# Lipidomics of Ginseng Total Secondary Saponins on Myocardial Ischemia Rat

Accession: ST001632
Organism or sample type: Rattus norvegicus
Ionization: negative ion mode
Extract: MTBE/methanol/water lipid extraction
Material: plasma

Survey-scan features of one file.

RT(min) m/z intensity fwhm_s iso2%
11.73 883.539 1.9e3 5 -
11.73 826.508 1.8e3 5 -
11.73 713.510 1.5e3 8 -
11.75 838.518 5.3e3 8 -
11.75 530.354 4.5e3 4 -
11.75 505.352 3.6e3 4 -
11.75 788.526 3.1e3 9 -
11.75 760.514 1.7e3 9 -
11.75 713.502 1.4e3 14 -
11.75 826.625 1.3e3 10 -
11.75 713.423 1.1e3 15 -
11.77 750.438 6.4e3 4 -
11.77 616.463 5.4e3 4 -
11.77 479.357 4.8e3 5 -
11.77 601.394 4.7e3 19 -
11.77 901.547 2.9e3 8 -
11.79 633.438 5.3e3 8 -
11.79 413.279 5.2e3 8 -
11.79 557.459 4.9e3 5 -
11.79 715.440 2.8e3 5 -
11.79 836.560 2.8e3 7 -
11.80 764.524 6.6e3 5 -
11.80 803.510 6.3e3 5 -
11.80 843.504 6.2e3 4 -
11.80 426.788 3.2e3 9 -
11.80 838.594 2.8e3 11 -
11.80 677.498 2.4e3 11 -
11.80 871.498 2.0e3 5 -
11.82 713.514 1.3e3 11 -
11.86 736.479 1.3e3 11 -
11.89 821.582 4.8e3 4 -
11.91 762.508 3.9e3 5 -
11.91 740.476 2.4e3 5 -
11.91 805.411 2.0e3 14 -
11.93 907.536 6.3e3 7 -
11.93 842.517 3.5e3 5 -
11.93 791.491 2.9e3 9 -
11.95 765.577 5.8e3 5 -
11.95 602.388 4.3e3 27 -
11.95 725.510 2.5e3 11 -
11.95 723.522 2.3e3 5 -
11.97 764.525 5.2e3 8 -
11.97 807.504 4.6e3 5 -
11.97 932.521 3.4e3 8 -
11.97 714.510 1.6e3 7 -
11.97 856.588 7.8e2 5 -
11.99 915.479 4.7e3 4 -
11.99 814.517 4.1e3 9 -
11.99 412.272 3.9e3 7 -
11.99 942.499 3.3e3 5 -
11.99 815.545 1.4e3 4 -
11.99 857.199 1.3e3 8 -
12.00 428.765 6.2e3 4 -
12.02 847.598 5.3e3 5 -
12.02 790.517 4.8e3 7 -
12.02 834.571 1.3e3 8 -
12.04 400.273 6.6e3 4 -
12.04 901.507 5.8e3 5 -
12.04 416.760 4.3e3 4 -
12.04 740.526 3.8e3 8 -
12.04 862.562 2.7e3 5 -
12.06 908.521 5.3e3 8 -
12.06 441.767 5.2e3 5 -
12.06 786.510 2.1e3 7 -
12.08 951.524 6.1e3 5 -
12.08 870.589 3.8e3 3 -
12.10 827.521 2.9e3 4 -
12.10 827.699 9.6e2 4 -
12.11 856.549 2.8e3 5 -
12.11 910.522 2.6e3 5 -
12.13 866.594 4.8e3 3 -
12.13 934.523 3.2e3 16 -
12.13 850.805 3.1e3 10 -
12.15 851.682 3.7e3 4 -
12.15 850.773 3.5e3 6 -
12.15 850.303 3.3e3 4 -
12.15 851.411 3.1e3 5 -
12.15 851.428 3.0e3 6 -
12.15 850.845 2.7e3 8 -
12.15 850.233 2.7e3 7 -
12.15 850.280 2.6e3 9 -
12.15 850.860 2.6e3 5 -
12.15 850.834 2.6e3 8 -
12.15 850.879 2.4e3 7 -
12.15 851.157 2.0e3 11 -
12.15 849.863 1.4e3 8 -
12.15 850.145 1.2e3 7 -
12.15 850.002 1.0e3 6 -
12.17 838.561 5.5e3 10 -
12.17 851.647 4.5e3 6 -
12.17 851.665 4.3e3 5 -
12.17 850.817 3.5e3 5 -
12.17 851.437 3.5e3 5 -
12.17 889.572 3.4e3 11 -
12.17 850.781 3.0e3 7 -
12.17 850.250 2.7e3 11 -
12.17 850.293 2.6e3 5 -
12.17 791.594 2.6e3 6 -
12.17 850.903 2.3e3 10 -
12.17 851.123 2.1e3 7 -
12.17 851.227 1.9e3 4 -
12.17 850.156 1.8e3 4 -
12.17 849.933 1.2e3 9 -
12.17 852.401 9.2e2 7 -
12.19 849.614 4.3e3 6 -
12.19 748.599 4.2e3 6 -
12.19 850.747 2.9e3 10 -
12.19 747.300 2.3e3 5 -
12.19 747.205 2.3e3 7 -
12.19 747.784 2.1e3 4 -
12.19 747.839 2.0e3 4 -
12.19 747.259 2.0e3 4 -
12.19 747.285 1.9e3 4 -
12.19 747.315 1.7e3 5 -
12.19 747.930 1.6e3 5 -
12.19 747.217 1.5e3 5 -
12.19 748.139 1.5e3 4 -
12.19 747.159 1.3e3 5 -
12.19 747.229 1.3e3 4 -
12.19 747.179 1.2e3 6 -
12.20 786.577 3.3e3 5 -
12.20 748.627 2.3e3 5 -
12.20 747.771 2.1e3 6 -
12.20 747.328 2.1e3 5 -
12.20 748.720 2.0e3 5 -
12.20 747.986 1.5e3 7 -
12.22 438.288 6.6e3 5 -
12.22 847.535 5.9e3 5 -
12.22 866.548 5.8e3 4 -
12.22 869.557 5.2e3 4 -
12.22 939.644 4.1e3 4 -
12.22 747.910 1.3e3 6 -
12.26 809.519 6.0e3 5 -
12.27 870.586 5.6e3 4 -
12.27 910.525 5.5e3 5 -
12.27 826.762 4.9e3 4 -
12.27 826.855 3.6e3 5 -
12.27 921.569 3.4e3 4 -
12.27 826.073 2.3e3 7 -
12.29 826.292 5.1e3 6 -
12.29 826.903 3.6e3 6 -
12.29 829.551 3.0e3 7 -
12.29 825.909 2.2e3 5 -
12.31 885.785 5.2e3 6 -
12.31 885.851 4.3e3 7 -
12.32 885.329 6.8e3 6 -
12.32 885.802 5.6e3 6 -
12.32 852.530 5.6e3 13 -
12.32 885.199 4.4e3 3 -
12.32 885.925 4.2e3 4 -
12.32 886.324 4.0e3 5 -
12.32 886.679 3.9e3 6 -
12.32 885.225 3.3e3 6 -
12.32 886.222 3.1e3 4 -
12.32 885.098 2.7e3 5 -
12.32 852.500 2.2e3 8 -
12.34 802.316 5.3e3 4 -
12.34 886.368 4.1e3 4 -
12.34 803.507 4.0e3 6 -
12.34 852.544 3.3e3 10 -
12.34 802.176 2.5e3 6 -
12.34 852.626 2.0e3 17 -
12.36 802.292 3.6e3 4 -
12.36 802.263 3.4e3 5 -
12.36 803.745 2.0e3 7 -
12.39 792.554 3.6e3 8 -
12.39 828.655 2.7e3 7 -
12.39 828.403 2.4e3 7 -
12.41 886.519 5.7e3 3 -
12.41 842.547 4.9e3 16 -
12.41 852.616 2.4e3 4 -
12.44 954.541 3.9e3 6 -
12.44 820.542 3.2e3 7 -
12.46 955.554 6.2e3 7 -
12.46 873.549 5.1e3 5 -
12.47 878.939 2.1e3 5 -
12.49 740.524 6.5e3 4 -
12.49 878.836 4.5e3 5 -
12.49 828.532 3.8e3 3 -
12.49 878.855 3.1e3 4 -
12.49 878.241 2.8e3 5 -
12.49 878.910 2.2e3 6 -
12.49 878.191 1.9e3 4 -
12.49 879.416 1.9e3 4 -
12.51 962.554 6.3e3 5 -
12.51 917.603 3.3e3 5 -
12.51 878.901 2.5e3 4 -
12.51 878.847 2.4e3 5 -
12.51 878.318 2.4e3 6 -
12.51 878.873 2.3e3 4 -
12.51 879.127 1.9e3 4 -
12.51 878.061 1.8e3 6 -
12.52 936.551 5.2e3 6 -
12.52 762.567 4.9e3 7 -
12.52 884.565 4.2e3 6 -
12.52 878.408 3.7e3 4 -
12.52 939.643 2.7e3 11 -
12.52 878.380 2.1e3 5 -
12.52 878.212 2.1e3 5 -
12.56 828.555 4.7e3 9 -
